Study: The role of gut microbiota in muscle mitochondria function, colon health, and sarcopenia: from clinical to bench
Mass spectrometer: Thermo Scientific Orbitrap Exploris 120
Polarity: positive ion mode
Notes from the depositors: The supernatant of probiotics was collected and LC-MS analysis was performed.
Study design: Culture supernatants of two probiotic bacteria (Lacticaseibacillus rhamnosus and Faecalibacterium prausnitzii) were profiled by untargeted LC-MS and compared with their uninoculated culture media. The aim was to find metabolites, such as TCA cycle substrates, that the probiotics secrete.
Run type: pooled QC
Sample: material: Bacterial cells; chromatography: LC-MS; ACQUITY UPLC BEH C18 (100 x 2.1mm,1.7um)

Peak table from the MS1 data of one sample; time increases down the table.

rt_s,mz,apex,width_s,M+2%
303,246.2,4.4e6,3,-
303,221.6,1.0e6,4,-
303,187.1,5.9e5,5,-
303,356.7,2.5e6,3,-
303,349.2,1.0e6,8,-
304,369.7,5.6e5,4,-
304,250.1,5.5e5,5,-
305,179.1,2.4e6,4,-
305,343.7,5.2e5,3,-
305,277.7,7.3e5,4,-
305,577.8,5.9e5,3,-
305,102.1,5.4e5,46,-
307,398.2,4.4e6,4,-
307,398.7,1.9e6,4,-
308,337.2,4.5e6,23,3
308,369.2,2.1e6,5,-
309,249.2,7.1e5,4,-
309,128.1,5.1e5,36,-
310,152.1,3.5e6,5,-
310,313.2,1.7e6,5,-
310,302.2,1.1e6,5,-
310,286.2,7.0e5,4,-
310,313.7,5.5e5,5,-
310,126.1,5.0e5,51,-
311,235.1,1.5e6,13,-
311,234.1,9.5e5,19,-
311,233.1,8.3e5,19,-
311,318.1,7.7e5,23,-
311,496.8,6.6e5,6,-
314,294.2,3.0e6,24,-
314,280.1,1.3e6,22,-
314,276.1,1.2e6,22,-
314,328.1,9.2e5,23,-
314,262.1,6.7e5,20,-
316,147.1,1.4e6,5,-
317,156.1,1.3e6,37,-
317,146.1,5.0e5,24,-
